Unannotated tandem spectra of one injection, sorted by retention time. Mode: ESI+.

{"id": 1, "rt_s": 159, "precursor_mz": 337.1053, "peaks": [[139.1121,0.73],[163.0438,1.00],[165.0470,0.71],[201.1206,0.77],[203.0863,0.46],[237.0557,0.72],[248.1318,0.39],[276.1907,0.68],[277.1300,0.43],[277.1542,0.19],[285.2817,0.34],[291.1710,0.46],[293.1462,0.32],[313.1082,0.51],[317.1248,0.33],[333.1988,0.55],[334.1570,0.26]]}

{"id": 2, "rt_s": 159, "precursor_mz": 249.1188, "peaks": [[171.0881,0.26],[173.0962,0.30],[178.0661,0.38],[187.0759,0.33],[191.1043,0.28],[193.1157,0.34],[198.9043,0.19],[207.0122,0.30],[209.1116,0.19],[213.1092,0.66],[215.1322,0.36],[216.0797,0.37],[230.1313,0.21],[231.1212,1.00],[232.1241,0.41],[232.9767,0.21]]}

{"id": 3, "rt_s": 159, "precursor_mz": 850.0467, "peaks": [[173.9960,0.05],[175.9934,0.07],[193.9920,0.05],[227.9293,0.11],[228.9212,0.09],[231.9273,0.05],[236.9645,0.06],[245.9447,0.07],[256.9593,0.05],[320.9296,0.05],[359.9173,0.05],[469.0778,0.06],[504.0686,0.07],[543.9443,0.09],[543.9922,0.06],[563.9749,0.12],[568.1291,0.06],[584.0024,0.06],[605.2170,0.05],[635.9619,0.05],[656.0008,0.06],[675.9838,0.09],[676.0176,0.08],[807.9972,1.00],[808.9916,0.11],[809.0217,0.12],[810.0146,0.06],[850.0455,0.33]]}

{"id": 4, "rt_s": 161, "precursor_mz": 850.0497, "peaks": [[228.9102,0.03],[236.9642,0.03],[238.9621,0.04],[245.9421,0.06],[303.0766,0.03],[307.1353,0.03],[307.9969,0.04],[342.0854,0.03],[359.9538,0.04],[393.1527,0.04],[411.9353,0.06],[441.9883,0.03],[446.9387,0.04],[451.9498,0.08],[452.9482,0.04],[472.9673,0.04],[481.9500,0.04],[543.9689,0.09],[549.1854,0.04],[563.9807,0.07],[583.9649,0.06],[605.2284,0.06],[655.9600,0.05],[675.9922,0.17],[676.9706,0.03],[808.0004,1.00],[809.0231,0.14],[850.0488,0.35]]}

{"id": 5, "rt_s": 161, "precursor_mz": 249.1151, "peaks": [[110.0674,0.05],[131.0745,0.06],[159.0831,0.10],[162.0630,0.05],[185.1158,0.06],[187.0735,0.05],[189.0454,0.06],[191.0670,0.07],[202.0661,0.05],[206.0965,0.03],[207.0677,0.05],[213.1365,0.04],[220.1057,0.06],[221.1235,0.06],[231.0941,0.04],[233.0599,0.06],[235.0505,0.09],[249.1151,1.00]]}

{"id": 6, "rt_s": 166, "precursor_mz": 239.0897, "peaks": [[109.0999,0.21],[120.0817,1.00],[120.1313,0.03],[167.0297,0.15],[167.0573,0.15],[180.1153,0.19],[190.9550,0.21],[192.1064,0.45],[192.1788,0.03],[193.1106,0.11],[194.1085,0.16],[223.1111,0.15]]}

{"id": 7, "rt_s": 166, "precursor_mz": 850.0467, "peaks": [[173.9934,0.04],[240.9887,0.05],[246.9202,0.07],[315.0413,0.03],[319.9342,0.09],[325.1187,0.04],[339.9413,0.05],[348.9855,0.05],[357.9445,0.05],[366.9951,0.05],[384.9152,0.04],[471.9539,0.05],[471.9770,0.04],[483.0055,0.04],[543.9658,0.06],[545.1909,0.04],[552.0245,0.04],[563.9605,0.10],[576.2045,0.04],[655.9715,0.08],[675.9803,0.17],[676.9825,0.06],[695.9879,0.10],[807.8711,0.05],[807.9973,1.00],[809.0026,0.24],[809.9929,0.04],[850.0417,0.41]]}

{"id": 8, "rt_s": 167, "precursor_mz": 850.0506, "peaks": [[175.9889,0.04],[227.9263,0.06],[230.9341,0.04],[268.9437,0.05],[299.9268,0.08],[319.9382,0.09],[320.9235,0.04],[328.9627,0.05],[344.1568,0.05],[377.9773,0.06],[391.9368,0.04],[411.9420,0.07],[431.9434,0.06],[495.9556,0.04],[543.9590,0.08],[544.9838,0.05],[563.9474,0.06],[635.9745,0.06],[655.9808,0.06],[675.9932,0.13],[676.9833,0.04],[695.9866,0.04],[696.9883,0.04],[753.1740,0.04],[807.9083,0.06],[808.0032,1.00],[809.0012,0.26],[850.0530,0.50]]}

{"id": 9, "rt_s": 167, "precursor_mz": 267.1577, "peaks": [[134.1476,0.07],[143.0816,0.07],[157.0725,0.06],[167.1028,0.04],[168.9993,0.06],[170.0773,0.04],[189.0515,0.04],[189.1220,0.04],[203.0679,0.03],[204.0775,0.04],[216.0800,0.04],[217.0963,0.05],[219.0988,0.03],[221.1188,0.06],[231.1309,0.03],[249.1119,1.00],[249.1445,0.04],[250.1146,0.26],[250.1439,0.04],[251.1963,0.06],[251.2351,0.05],[267.1556,0.63]]}

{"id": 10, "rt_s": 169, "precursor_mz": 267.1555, "peaks": [[95.0860,0.08],[120.0789,0.08],[125.0965,0.06],[127.0746,0.08],[141.0750,0.07],[142.0739,0.09],[159.0416,0.10],[159.0721,0.09],[162.1352,0.08],[167.1096,0.09],[171.0792,0.12],[173.0644,0.09],[174.0713,0.11],[178.0592,0.07],[179.0975,0.05],[181.0866,0.10],[187.0732,0.21],[205.0822,0.08],[206.9800,0.05],[223.1725,0.04],[226.1761,0.06],[249.1142,0.65],[250.1185,0.18],[251.1204,0.08],[251.2329,0.05],[257.2376,0.05],[265.1550,0.06],[267.1556,1.00]]}

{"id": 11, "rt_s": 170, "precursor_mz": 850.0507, "peaks": [[163.0358,0.04],[175.9923,0.07],[227.9264,0.07],[234.0533,0.05],[245.9376,0.08],[247.9080,0.04],[249.1081,0.04],[250.9095,0.04],[299.9017,0.06],[319.9339,0.08],[320.9247,0.04],[320.9457,0.04],[340.9341,0.07],[370.0042,0.04],[391.9400,0.04],[411.9397,0.08],[432.9279,0.04],[451.9556,0.06],[460.9797,0.08],[471.9600,0.05],[515.9603,0.05],[543.9594,0.08],[563.9632,0.13],[655.9646,0.05],[675.9752,0.28],[807.9949,1.00],[808.9940,0.26],[850.0385,0.34]]}

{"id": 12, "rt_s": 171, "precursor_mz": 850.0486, "peaks": [[149.9554,0.05],[227.9246,0.05],[237.0212,0.05],[238.9463,0.06],[299.9199,0.05],[315.9464,0.07],[339.9480,0.09],[359.9511,0.10],[366.0753,0.06],[441.9928,0.05],[451.9674,0.06],[462.0152,0.05],[523.9518,0.07],[543.9456,0.05],[543.9781,0.08],[545.2299,0.05],[561.8702,0.05],[563.1756,0.07],[563.9808,0.09],[576.2325,0.06],[583.9600,0.08],[653.9810,0.08],[675.9816,0.26],[807.9981,1.00],[808.0908,0.05],[809.0059,0.09],[810.0007,0.10],[850.0421,0.43]]}

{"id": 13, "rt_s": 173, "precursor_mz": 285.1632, "peaks": [[97.1031,0.82],[101.0602,0.44],[102.0643,1.00],[123.0410,0.59],[167.0643,0.39],[179.1205,0.43],[210.2351,0.29],[210.9523,0.26],[237.1539,0.56],[240.2246,0.48],[243.2289,0.91],[249.0360,0.56],[249.2209,0.75],[251.1988,0.37],[258.9932,0.70],[261.2404,0.48],[268.1877,0.60],[269.1345,0.75],[269.2115,0.34],[283.2643,0.59]]}

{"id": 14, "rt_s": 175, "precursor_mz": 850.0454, "peaks": [[132.1051,0.02],[181.0470,0.02],[227.9328,0.07],[228.9127,0.02],[235.9793,0.02],[248.9171,0.04],[250.9062,0.02],[280.9586,0.02],[288.0823,0.02],[307.1605,0.03],[327.1900,0.02],[328.9638,0.02],[338.1028,0.02],[346.9587,0.02],[368.9738,0.02],[441.9919,0.03],[451.9505,0.03],[563.9666,0.04],[583.9811,0.03],[675.9841,0.08],[695.9849,0.02],[697.2552,0.02],[762.3156,0.02],[808.0047,1.00],[809.0011,0.15],[809.0665,0.02],[810.0099,0.02],[850.0489,0.26]]}

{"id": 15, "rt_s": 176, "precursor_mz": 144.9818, "peaks": [[99.0427,0.07],[104.0059,0.08],[121.9674,1.00],[122.0251,0.09],[131.9595,0.07],[144.9855,0.57]]}

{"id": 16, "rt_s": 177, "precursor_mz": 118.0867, "peaks": [[117.4607,0.11],[117.9920,0.11],[118.0859,1.00],[118.2072,0.05]]}

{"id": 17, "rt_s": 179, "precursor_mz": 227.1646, "peaks": [[95.0815,0.13],[97.0684,0.08],[99.0440,0.14],[123.0821,0.14],[127.1126,0.36],[128.1088,0.04],[133.1043,0.14],[137.0957,0.06],[149.1346,0.08],[168.1366,0.11],[169.1199,0.10],[186.1520,0.09],[187.0340,0.03],[191.1401,0.12],[192.1469,0.10],[200.9807,0.09],[209.1562,0.48],[210.1656,0.09],[211.1420,0.15],[213.7697,0.07],[227.1669,1.00]]}

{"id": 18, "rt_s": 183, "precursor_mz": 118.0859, "peaks": [[100.0413,0.16],[118.0870,1.00]]}

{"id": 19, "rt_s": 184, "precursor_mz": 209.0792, "peaks": [[91.0532,0.27],[125.9916,0.48],[168.0151,0.37],[181.1987,0.09],[191.0728,1.00],[191.1419,0.32]]}

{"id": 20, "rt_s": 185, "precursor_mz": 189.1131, "peaks": [[125.0955,0.30],[136.0894,0.19],[167.9694,0.17],[171.1041,0.20],[172.0995,0.19],[175.0389,0.16],[189.1096,1.00]]}

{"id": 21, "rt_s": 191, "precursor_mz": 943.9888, "peaks": [[171.1153,0.84],[301.0641,0.56],[302.8880,0.45],[323.0334,1.00],[342.9211,0.63],[377.1497,0.62],[404.1871,0.31],[408.0624,0.45],[412.1355,0.30],[423.9818,0.50],[437.0567,0.51],[441.0737,0.38],[444.9998,0.56],[449.0045,0.35],[453.0802,0.30],[473.1168,0.63],[480.8195,0.67],[481.1927,0.53],[487.1786,0.48],[531.1097,0.41],[581.2001,0.44],[588.0857,0.51],[628.3751,0.40],[655.1553,0.55],[704.9883,0.48],[719.1028,0.67],[721.0892,0.40],[794.1085,0.37]]}

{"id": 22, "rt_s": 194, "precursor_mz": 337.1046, "peaks": [[143.0895,0.07],[174.0774,0.06],[175.0768,0.10],[202.0582,0.03],[219.1165,0.06],[233.0697,0.04],[251.0416,0.05],[275.1255,0.04],[291.1698,0.06],[292.2361,0.07],[293.1703,0.06],[295.1882,0.08],[301.1973,0.12],[309.1744,0.10],[313.1477,0.03],[317.1864,0.10],[317.2084,0.10],[319.1868,0.04],[327.0217,0.05],[332.1625,0.07],[335.1823,0.39],[337.1002,1.00]]}

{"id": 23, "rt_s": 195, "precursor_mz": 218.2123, "peaks": [[125.0999,0.35],[194.9495,0.16],[218.2139,1.00]]}

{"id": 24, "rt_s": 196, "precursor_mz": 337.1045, "peaks": [[102.0514,0.04],[136.1173,0.05],[143.0623,0.08],[173.1293,0.10],[176.0721,0.07],[179.1060,0.05],[181.0477,0.09],[181.0824,0.06],[208.1006,0.05],[223.0387,0.05],[233.0567,0.04],[267.1514,0.04],[279.1544,0.04],[289.1125,0.02],[291.0381,0.04],[297.1406,0.04],[300.2717,0.02],[319.1492,0.09],[320.2156,0.04],[330.1469,0.06],[335.1385,0.03],[335.1776,0.10],[335.2438,0.06],[337.1091,1.00]]}

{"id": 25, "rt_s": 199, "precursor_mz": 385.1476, "peaks": [[102.0652,0.21],[161.1211,0.22],[177.0929,0.14],[242.7384,0.06],[242.8178,0.06],[263.2151,0.14],[280.1720,0.11],[281.1383,0.15],[309.2003,0.15],[321.2043,0.12],[325.1349,0.11],[332.2230,0.10],[337.0537,0.14],[346.8934,0.10],[347.1824,0.25],[358.2711,0.17],[383.2233,0.26],[385.1483,1.00]]}

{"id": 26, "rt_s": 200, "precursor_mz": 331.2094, "peaks": [[149.0573,0.21],[150.0764,0.02],[177.0512,0.04],[183.0959,0.08],[216.1008,0.01],[216.9890,0.02],[227.1107,0.08],[235.1290,0.04],[295.1945,0.04],[297.1586,0.05],[300.0642,0.03],[313.2383,0.04],[315.1259,0.04],[329.1890,0.10],[329.2408,0.04],[331.2080,1.00]]}

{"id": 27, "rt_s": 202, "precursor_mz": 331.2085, "peaks": [[149.0587,0.45],[153.0862,0.19],[155.1095,0.12],[181.0552,0.27],[215.1102,0.16],[230.1134,0.14],[267.1616,0.14],[270.0966,0.16],[275.0699,0.16],[287.1307,0.15],[291.1781,0.22],[295.1898,0.22],[305.1324,0.13],[311.2845,0.16],[313.1467,0.26],[313.2879,0.12],[329.1871,0.11],[331.2084,1.00]]}

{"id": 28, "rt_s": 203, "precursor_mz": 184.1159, "peaks": [[95.0838,0.17],[97.9691,0.13],[113.9632,0.13],[116.9659,0.15],[131.9768,0.43],[137.0984,0.18],[143.0895,0.08],[159.9655,0.29],[160.9752,0.36],[161.1033,0.13],[162.0993,0.28],[163.0054,0.16],[184.1184,1.00]]}

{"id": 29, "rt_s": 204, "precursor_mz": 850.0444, "peaks": [[212.1375,0.04],[237.1341,0.04],[245.1671,0.05],[245.9484,0.05],[246.9259,0.09],[247.9335,0.04],[273.9095,0.05],[277.9286,0.04],[281.2366,0.05],[297.9682,0.07],[324.9307,0.06],[337.9527,0.04],[339.9442,0.06],[369.1325,0.04],[523.9706,0.06],[563.9775,0.11],[583.9840,0.09],[584.9932,0.04],[655.9742,0.04],[675.9951,0.10],[676.9943,0.09],[693.9921,0.05],[695.9963,0.05],[697.0179,0.04],[808.0141,1.00],[809.0132,0.25],[810.0312,0.04],[850.0485,0.26]]}

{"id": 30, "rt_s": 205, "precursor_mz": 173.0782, "peaks": [[131.9307,0.21],[150.0145,0.10],[173.0795,1.00]]}

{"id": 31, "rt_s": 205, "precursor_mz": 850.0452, "peaks": [[81.0695,0.03],[206.1242,0.04],[227.9206,0.03],[228.9084,0.04],[236.9624,0.04],[244.9230,0.04],[245.9415,0.03],[247.1323,0.03],[268.1790,0.03],[299.9246,0.04],[317.1003,0.03],[319.9288,0.03],[325.9998,0.03],[339.9330,0.03],[400.9502,0.03],[431.9404,0.06],[494.1137,0.03],[543.9524,0.05],[554.0106,0.03],[563.9788,0.05],[636.0089,0.04],[651.0140,0.03],[655.9705,0.07],[657.1539,0.03],[675.9778,0.09],[808.0043,1.00],[809.0045,0.12],[850.0451,0.52]]}

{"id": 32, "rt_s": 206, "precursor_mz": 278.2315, "peaks": [[115.0824,0.09],[120.0819,0.13],[135.0753,0.11],[149.0253,0.10],[150.0250,0.11],[151.0698,0.07],[166.1068,0.09],[173.0782,0.11],[174.0993,0.17],[185.0810,0.11],[191.0962,0.12],[204.0956,0.17],[232.1663,0.20],[233.1706,0.22],[255.0350,0.12],[261.2429,0.09],[278.2315,1.00]]}

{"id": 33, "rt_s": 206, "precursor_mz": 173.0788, "peaks": [[137.9646,0.16],[144.0777,0.11],[150.0158,0.17],[155.1083,0.12],[155.1452,0.22],[163.9863,0.13],[167.9715,0.10],[173.0788,1.00]]}

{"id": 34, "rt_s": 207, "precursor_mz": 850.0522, "peaks": [[225.1338,0.03],[232.9190,0.03],[250.9209,0.03],[273.1740,0.03],[299.9281,0.06],[313.2201,0.03],[318.9821,0.03],[319.9348,0.05],[328.9647,0.06],[339.9391,0.03],[343.1932,0.03],[348.9790,0.03],[388.9804,0.03],[432.9560,0.04],[465.2443,0.03],[471.9643,0.03],[543.9355,0.03],[548.1318,0.03],[549.7355,0.04],[563.9626,0.04],[583.9810,0.06],[656.0076,0.04],[675.9819,0.19],[695.9908,0.08],[808.0060,1.00],[808.9995,0.12],[810.0171,0.09],[850.0514,0.39]]}

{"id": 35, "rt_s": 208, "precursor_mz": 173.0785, "peaks": [[122.0176,0.15],[145.0800,0.14],[149.9417,0.19],[150.0187,0.19],[173.0779,1.00]]}

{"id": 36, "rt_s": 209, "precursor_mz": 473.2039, "peaks": [[123.0497,0.15],[132.0951,0.03],[162.0734,0.13],[167.0893,0.13],[195.0673,0.22],[208.1218,0.05],[223.0606,0.10],[239.0856,0.09],[239.1446,0.10],[255.2308,0.19],[272.9703,0.07],[273.1329,0.14],[279.0927,0.10],[303.0623,0.05],[303.1113,0.05],[315.0080,0.11],[321.1636,0.12],[369.1860,0.12],[393.2934,0.08],[405.2224,0.11],[409.1866,0.13],[423.2265,0.07],[438.9879,0.04],[455.2292,0.06],[457.2066,0.07],[471.2545,0.09],[471.4429,0.04],[473.1988,1.00]]}

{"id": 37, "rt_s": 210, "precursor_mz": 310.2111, "peaks": [[99.0447,0.19],[135.0852,0.05],[193.1536,0.18],[208.0968,0.22],[225.0560,0.12],[225.1102,0.15],[231.0829,0.03],[249.1439,0.12],[250.1764,1.00],[251.1071,0.11],[251.2357,0.16],[265.2535,0.06],[271.9709,0.26],[274.7198,0.06],[275.0396,0.03],[276.8691,0.18],[293.1826,0.20],[293.2146,0.14],[308.1299,0.05]]}

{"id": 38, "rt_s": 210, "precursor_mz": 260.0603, "peaks": [[92.0273,0.34],[92.0978,0.02],[94.0237,0.04],[99.0467,0.05],[153.0697,0.04],[169.0415,1.00],[170.0488,0.05],[171.0398,0.12],[177.0549,0.03],[189.1603,0.04],[199.0983,0.01],[223.1635,0.02],[243.1207,0.05],[258.2104,0.04],[258.2413,0.03]]}

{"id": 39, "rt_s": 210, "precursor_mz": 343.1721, "peaks": [[163.0792,0.36],[181.0578,0.18],[185.1160,0.17],[205.1213,0.18],[221.0322,0.29],[235.1372,0.09],[243.0137,0.18],[263.1701,0.17],[265.1365,0.18],[281.1714,0.16],[291.1946,0.16],[293.2293,0.14],[307.1773,0.15],[309.1623,0.16],[324.0658,0.04],[326.0243,0.16],[327.2072,0.25],[341.1395,0.14],[341.2370,0.11],[341.3584,0.14],[343.1709,1.00]]}

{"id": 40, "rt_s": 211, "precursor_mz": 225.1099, "peaks": [[88.0576,0.18],[95.0369,0.19],[127.0746,0.07],[157.0998,0.12],[165.1055,0.18],[166.0472,0.07],[179.9801,0.09],[184.9831,0.18],[191.1786,0.19],[197.1911,0.10],[198.9562,0.14],[209.1594,0.05],[210.1813,0.12],[223.1399,0.12],[225.1115,1.00]]}

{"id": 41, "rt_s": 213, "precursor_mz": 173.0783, "peaks": [[150.0157,0.38],[173.0794,1.00]]}

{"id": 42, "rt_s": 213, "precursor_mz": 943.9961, "peaks": [[148.0951,0.20],[160.0814,0.13],[163.0814,0.27],[165.0949,0.16],[199.1480,0.19],[208.0629,0.17],[215.1435,0.13],[227.0903,0.18],[247.1257,0.17],[283.1639,0.15],[292.0771,0.11],[313.1851,0.14],[329.0291,0.11],[336.9008,0.11],[408.2366,0.17],[429.2611,0.12],[460.2669,0.15],[467.1367,0.14],[496.1786,0.15],[533.2784,0.14],[574.1431,0.13],[642.4323,0.13],[703.4370,0.11],[720.5886,0.12],[774.2468,0.11],[782.0667,0.13],[793.1306,0.11],[944.0053,1.00]]}

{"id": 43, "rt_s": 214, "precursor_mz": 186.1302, "peaks": [[79.0210,0.21],[84.9609,0.32],[109.0675,0.30],[113.0233,0.28],[124.0896,0.39],[128.9489,0.33],[145.1052,0.27],[149.1342,0.23],[161.9994,0.30],[163.1105,0.68],[181.1167,0.31],[186.1316,1.00]]}

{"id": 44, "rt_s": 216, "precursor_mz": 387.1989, "peaks": [[97.0623,0.11],[133.0883,0.14],[164.9900,0.15],[191.1120,0.21],[194.0903,0.11],[197.1161,0.21],[197.1607,0.20],[241.1830,0.09],[262.9990,0.14],[271.1736,0.18],[284.2324,0.16],[285.1757,0.12],[315.2042,0.18],[327.1848,0.13],[327.2255,0.09],[346.1548,0.17],[353.9510,0.09],[361.0381,0.13],[367.2174,0.20],[370.1808,0.17],[382.0064,0.08],[385.2308,0.07],[387.1965,1.00]]}

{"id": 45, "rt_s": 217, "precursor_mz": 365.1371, "peaks": [[157.1049,0.27],[206.0905,0.23],[223.1273,0.11],[233.1138,0.24],[239.0531,0.24],[249.1128,0.19],[249.1395,0.12],[251.1263,0.24],[277.1729,0.20],[313.0449,0.07],[318.2072,0.14],[322.1995,0.09],[324.1878,0.18],[329.2019,0.17],[330.2098,0.18],[333.1316,0.20],[339.1483,0.23],[345.1326,0.12],[347.0682,0.20],[347.1867,0.20],[349.1760,0.07],[363.1696,0.54],[363.2089,0.56],[365.1388,1.00]]}

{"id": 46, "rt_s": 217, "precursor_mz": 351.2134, "peaks": [[139.0728,0.22],[159.1166,0.15],[163.1493,0.24],[175.0675,0.23],[181.1223,0.22],[203.1424,0.13],[205.1105,0.21],[225.1102,0.15],[235.0981,0.22],[251.1346,0.27],[268.1599,0.08],[287.0996,0.12],[288.1962,0.16],[293.1863,0.35],[309.1762,0.08],[311.1954,0.17],[315.0516,0.07],[321.1058,0.15],[333.2065,0.22],[335.2839,0.11],[349.2056,1.00],[349.3330,0.10],[349.4096,0.05]]}

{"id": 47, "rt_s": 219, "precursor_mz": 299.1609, "peaks": [[100.0753,0.49],[150.1231,0.38],[177.0534,0.33],[177.0729,0.21],[181.0837,0.42],[195.1389,0.49],[199.0745,0.59],[210.1473,0.43],[216.1087,0.44],[220.1102,0.42],[221.2194,0.56],[225.0881,0.32],[227.0943,0.34],[239.2412,1.00],[240.2883,0.22],[263.7949,0.14],[275.2577,0.45],[279.1953,0.08],[281.0289,0.25],[283.1018,0.48],[297.1370,0.26]]}

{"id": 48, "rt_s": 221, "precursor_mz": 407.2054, "peaks": [[122.1006,0.12],[165.0890,0.09],[173.0807,0.26],[191.1081,0.09],[205.0841,0.03],[229.0157,0.07],[249.1078,0.03],[251.1255,0.26],[252.1272,0.04],[263.0909,0.07],[265.1486,0.08],[267.1787,0.12],[279.1573,0.10],[293.1360,0.06],[293.1827,0.09],[294.1283,0.06],[303.0844,0.11],[306.2247,0.07],[336.1124,0.05],[342.2564,0.08],[349.1523,0.09],[359.2432,0.04],[369.1784,0.10],[370.2751,0.11],[373.1783,0.12],[405.2392,0.15],[405.2792,0.10],[407.2012,1.00]]}

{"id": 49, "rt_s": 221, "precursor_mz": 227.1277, "peaks": [[95.0499,0.04],[97.0267,0.09],[97.0956,0.08],[98.0192,0.09],[105.0289,0.07],[163.1090,0.17],[167.0637,0.07],[167.1486,0.12],[186.9203,0.06],[191.1726,0.06],[208.2068,0.07],[227.1241,1.00]]}

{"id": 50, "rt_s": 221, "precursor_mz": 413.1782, "peaks": [[123.1130,0.05],[137.0895,0.22],[167.9993,0.16],[187.9209,0.22],[188.0625,0.18],[196.1259,0.13],[239.1712,0.05],[241.0974,0.13],[245.1454,0.18],[295.1697,0.14],[311.1736,0.15],[319.1118,0.18],[325.0967,0.09],[336.2261,0.16],[341.1202,0.22],[348.0525,0.18],[351.2073,0.14],[359.2520,0.09],[369.0772,0.07],[377.2321,0.21],[377.2687,0.13],[379.2689,0.14],[394.1816,0.09],[395.2755,0.11],[411.2472,0.12],[411.2809,0.16],[413.1756,1.00]]}

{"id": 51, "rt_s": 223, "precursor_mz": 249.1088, "peaks": [[169.0074,0.95],[205.0330,0.35],[206.1508,1.00],[207.0945,0.83],[224.9882,0.65],[231.2313,0.16],[245.1105,0.49],[247.1653,0.84]]}

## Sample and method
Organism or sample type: Homo sapiens
Mass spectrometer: maXis
Preparation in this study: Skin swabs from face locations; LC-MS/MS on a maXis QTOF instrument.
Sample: treatment: Colgate facial cleanser; time: day 14, 84 hours after use; material: facial skin swab
Study: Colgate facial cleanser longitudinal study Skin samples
